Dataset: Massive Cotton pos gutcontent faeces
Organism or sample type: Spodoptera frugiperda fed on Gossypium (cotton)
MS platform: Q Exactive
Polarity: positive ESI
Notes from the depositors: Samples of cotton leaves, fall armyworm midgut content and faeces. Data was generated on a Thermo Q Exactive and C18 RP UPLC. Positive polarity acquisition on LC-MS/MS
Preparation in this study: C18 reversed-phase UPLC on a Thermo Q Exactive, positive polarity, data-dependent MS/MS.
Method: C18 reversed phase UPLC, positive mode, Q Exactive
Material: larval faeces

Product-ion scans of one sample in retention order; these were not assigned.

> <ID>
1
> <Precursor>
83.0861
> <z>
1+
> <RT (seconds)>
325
53.003 [2%] 53.039 [3%] 55.055 [100%] 83.086 [11%]

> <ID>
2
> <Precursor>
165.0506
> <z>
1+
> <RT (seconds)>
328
78.998 [2%] 84.960 [100%] 88.953 [3%] 88.991 [2%] 93.070 [1%]
97.008 [5%] 102.971 [11%] 106.992 [3%] 107.001 [4%] 107.086 [1%]
120.981 [1%] 121.102 [1%] 125.003 [5%] 125.987 [5%] 143.997 [4%]
148.976 [2%] 149.045 [7%] 149.133 [1%] 151.024 [2%]

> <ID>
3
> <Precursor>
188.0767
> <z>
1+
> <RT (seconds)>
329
72.938 [6%] 76.000 [4%] 82.015 [8%] 86.993 [42%] 97.970 [6%]
100.025 [15%] 105.004 [57%] 110.009 [18%] 113.964 [48%] 118.035 [10%]
119.975 [6%] 120.833 [4%] 123.014 [6%] 127.986 [4%] 128.019 [92%]
131.974 [12%] 136.045 [6%] 141.959 [13%] 146.030 [100%] 147.031 [8%]
147.050 [56%] 159.969 [9%] 164.040 [19%] 165.061 [17%] 186.005 [5%]

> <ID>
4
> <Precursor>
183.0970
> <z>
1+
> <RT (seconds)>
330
56.943 [4%] 72.938 [12%] 74.953 [1%] 80.993 [2%] 90.948 [4%]
97.969 [18%] 99.004 [21%] 105.034 [1%] 113.964 [100%] 115.980 [1%]
118.943 [1%] 130.967 [1%] 131.974 [20%] 141.959 [36%] 148.977 [2%]
159.969 [29%] 164.970 [3%]

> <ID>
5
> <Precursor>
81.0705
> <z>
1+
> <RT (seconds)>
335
53.039 [11%] 64.000 [5%] 78.098 [4%] 79.055 [74%] 81.070 [100%]

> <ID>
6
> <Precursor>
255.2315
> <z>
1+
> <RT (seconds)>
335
55.935 [5%] 67.055 [3%] 69.071 [4%] 71.086 [3%] 81.070 [5%]
83.086 [4%] 95.086 [7%] 97.102 [3%] 109.102 [4%] 121.101 [4%]
128.951 [2%] 135.117 [5%] 137.133 [3%] 169.933 [8%] 182.058 [3%]
183.912 [21%] 185.928 [4%] 195.912 [7%] 201.923 [5%] 203.938 [3%]
208.944 [3%] 212.964 [11%] 213.923 [100%] 226.954 [8%] 231.933 [26%]
236.939 [16%] 255.232 [12%]

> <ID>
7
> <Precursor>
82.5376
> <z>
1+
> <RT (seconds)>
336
53.003 [51%] 53.998 [6%] 54.006 [7%] 55.055 [80%] 62.025 [39%]
67.990 [7%] 71.030 [100%]

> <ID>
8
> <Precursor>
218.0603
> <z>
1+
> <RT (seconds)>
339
54.978 [5%] 78.998 [8%] 97.008 [7%] 106.992 [32%] 107.861 [6%]
114.972 [10%] 125.003 [35%] 128.951 [22%] 134.987 [18%] 146.962 [10%]
152.997 [37%] 158.974 [12%] 176.972 [100%] 194.941 [7%] 194.973 [14%]
194.983 [39%] 197.200 [6%] 199.997 [23%]

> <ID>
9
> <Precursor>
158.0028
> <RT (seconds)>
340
56.965 [5%] 60.045 [3%] 63.003 [2%] 70.942 [4%] 78.998 [11%]
83.086 [3%] 88.953 [3%] 95.974 [5%] 97.008 [14%] 106.992 [74%]
111.969 [27%] 116.977 [2%] 117.023 [6%] 125.003 [100%] 129.979 [9%]
136.086 [2%] 139.964 [4%] 144.024 [2%] 158.003 [3%]

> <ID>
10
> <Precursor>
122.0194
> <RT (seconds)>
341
56.965 [9%] 70.013 [30%] 79.019 [38%] 86.022 [5%] 88.024 [9%]
97.008 [7%] 122.019 [100%]

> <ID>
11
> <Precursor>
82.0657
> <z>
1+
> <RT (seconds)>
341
53.003 [70%] 53.998 [9%] 62.024 [41%] 63.000 [4%] 63.968 [4%]
67.990 [7%] 71.030 [100%] 78.009 [6%] 82.066 [15%]

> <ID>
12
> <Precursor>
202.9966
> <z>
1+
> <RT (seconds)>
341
70.919 [5%] 82.014 [30%] 84.960 [61%] 100.025 [43%] 113.964 [6%]
115.965 [5%] 118.035 [5%] 128.071 [13%] 128.951 [11%] 133.975 [74%]
141.137 [6%] 143.963 [8%] 143.997 [44%] 148.977 [8%] 151.986 [6%]
157.085 [6%] 161.970 [16%] 162.008 [41%] 177.861 [5%] 179.981 [100%]
184.970 [11%] 197.992 [77%]

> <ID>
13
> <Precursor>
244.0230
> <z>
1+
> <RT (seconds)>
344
81.052 [6%] 82.014 [10%] 84.960 [14%] 100.025 [15%] 108.110 [5%]
114.972 [5%] 122.020 [19%] 128.951 [10%] 130.967 [8%] 161.970 [13%]
179.981 [100%] 197.982 [9%] 197.992 [58%] 202.896 [7%] 202.997 [16%]
203.059 [22%] 220.906 [11%] 221.069 [12%] 225.916 [5%]

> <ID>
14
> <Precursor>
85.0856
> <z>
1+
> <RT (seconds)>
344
58.066 [75%] 69.034 [13%] 69.071 [100%] 71.074 [25%]

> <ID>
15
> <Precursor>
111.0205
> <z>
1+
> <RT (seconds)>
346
56.965 [8%] 60.045 [4%] 70.013 [2%] 79.000 [10%] 79.018 [9%]
88.005 [100%] 97.010 [15%]

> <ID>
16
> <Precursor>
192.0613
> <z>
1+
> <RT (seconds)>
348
80.993 [6%] 82.014 [5%] 96.853 [4%] 99.004 [53%] 100.025 [9%]
110.009 [31%] 122.019 [7%] 123.965 [8%] 126.998 [22%] 128.020 [100%]
132.004 [20%] 133.065 [6%] 138.034 [5%] 146.030 [12%] 147.992 [7%]
150.014 [59%] 151.024 [6%] 151.036 [5%] 156.978 [4%] 160.050 [5%]
167.886 [4%] 168.925 [5%] 169.035 [19%]

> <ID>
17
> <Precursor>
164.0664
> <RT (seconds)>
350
55.933 [1%] 80.994 [1%] 82.014 [7%] 94.128 [1%] 100.025 [20%]
104.009 [7%] 107.069 [3%] 118.035 [8%] 119.975 [2%] 121.084 [2%]
122.020 [100%] 123.041 [2%] 131.069 [3%] 131.991 [1%] 132.081 [2%]
133.084 [11%] 141.051 [4%] 144.064 [1%] 146.030 [1%]

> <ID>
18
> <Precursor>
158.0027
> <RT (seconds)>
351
53.892 [2%] 55.055 [2%] 56.965 [6%] 60.045 [2%] 60.987 [2%]
63.003 [3%] 78.998 [12%] 84.081 [2%] 93.958 [2%] 95.974 [3%]
97.008 [14%] 100.076 [2%] 102.092 [2%] 106.992 [79%] 111.969 [12%]
115.964 [2%] 125.003 [100%] 129.979 [2%] 130.008 [2%] 135.033 [2%]
136.990 [2%] 158.003 [4%]

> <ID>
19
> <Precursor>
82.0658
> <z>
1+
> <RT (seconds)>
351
53.003 [42%] 53.998 [6%] 62.024 [30%] 67.007 [3%] 71.030 [100%]
75.075 [3%] 77.912 [2%] 80.035 [5%] 82.066 [4%]

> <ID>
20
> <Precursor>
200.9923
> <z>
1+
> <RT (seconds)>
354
65.966 [5%] 82.014 [27%] 84.960 [29%] 100.025 [34%] 106.066 [4%]
112.886 [5%] 118.035 [8%] 128.951 [9%] 130.161 [5%] 130.967 [7%]
133.975 [30%] 135.990 [6%] 138.986 [12%] 143.997 [24%] 144.081 [38%]
147.992 [14%] 148.977 [7%] 161.107 [11%] 161.969 [8%] 162.007 [26%]
179.981 [100%] 197.992 [55%]

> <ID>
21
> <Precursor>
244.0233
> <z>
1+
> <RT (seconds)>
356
82.014 [10%] 84.960 [6%] 86.097 [3%] 100.025 [15%] 108.874 [3%]
114.972 [6%] 122.019 [8%] 128.951 [12%] 130.966 [7%] 133.975 [6%]
143.997 [3%] 146.961 [4%] 148.977 [14%] 161.970 [6%] 179.981 [100%]
197.992 [62%] 202.896 [4%] 202.997 [16%] 203.059 [4%] 220.906 [4%]
221.008 [5%]

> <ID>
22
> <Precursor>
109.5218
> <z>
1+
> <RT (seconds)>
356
65.993 [1%] 67.055 [1%] 68.994 [1%] 72.938 [2%] 74.998 [1%]
77.002 [2%] 77.999 [68%] 86.007 [3%] 87.005 [100%]

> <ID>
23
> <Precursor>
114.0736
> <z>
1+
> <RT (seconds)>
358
69.071 [2%] 71.030 [5%] 72.938 [37%] 73.047 [78%] 79.055 [2%]
81.089 [2%] 90.948 [13%] 91.001 [7%] 91.058 [100%] 103.983 [1%]
107.855 [1%]

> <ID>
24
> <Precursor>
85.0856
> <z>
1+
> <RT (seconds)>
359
50.508 [19%] 58.066 [100%] 67.820 [20%] 68.693 [21%] 69.071 [41%]
69.425 [21%] 71.073 [28%]

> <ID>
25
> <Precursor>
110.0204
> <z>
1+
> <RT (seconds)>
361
68.994 [2%] 72.938 [2%] 77.999 [86%] 87.005 [100%] 90.948 [1%]

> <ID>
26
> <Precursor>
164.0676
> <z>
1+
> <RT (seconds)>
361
56.889 [3%] 59.003 [4%] 66.941 [4%] 69.950 [3%] 82.014 [36%]
100.025 [100%] 104.009 [4%] 107.069 [6%] 118.035 [34%] 122.020 [92%]
123.040 [8%] 131.069 [7%] 133.084 [26%] 135.041 [3%] 140.030 [4%]
141.051 [12%] 153.116 [3%] 164.070 [8%]

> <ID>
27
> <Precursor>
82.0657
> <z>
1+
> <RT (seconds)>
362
53.003 [22%] 62.025 [47%] 68.982 [4%] 71.030 [100%]

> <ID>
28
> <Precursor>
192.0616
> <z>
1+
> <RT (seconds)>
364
50.985 [3%] 68.017 [3%] 69.928 [4%] 82.014 [7%] 99.004 [10%]
109.140 [3%] 110.009 [27%] 123.965 [6%] 126.998 [7%] 128.019 [100%]
138.986 [5%] 146.030 [14%] 146.980 [3%] 147.973 [4%] 150.014 [10%]
151.024 [4%] 151.035 [6%] 168.940 [4%] 169.035 [17%]

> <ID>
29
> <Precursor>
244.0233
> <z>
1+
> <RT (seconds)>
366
55.935 [4%] 61.064 [3%] 82.014 [11%] 84.960 [5%] 100.025 [13%]
114.972 [4%] 128.951 [26%] 130.967 [17%] 133.975 [5%] 146.961 [7%]
148.977 [19%] 161.970 [6%] 179.981 [100%] 193.038 [6%] 197.992 [60%]
202.895 [4%] 202.951 [5%] 202.997 [17%] 221.008 [5%] 225.995 [7%]

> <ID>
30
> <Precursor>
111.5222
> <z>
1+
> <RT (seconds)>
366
54.911 [1%] 56.966 [6%] 60.045 [2%] 70.013 [2%] 70.942 [1%]
74.976 [2%] 78.999 [13%] 79.018 [7%] 79.997 [7%] 80.035 [3%]
88.005 [100%] 89.002 [71%] 97.010 [11%] 98.008 [9%] 107.070 [1%]
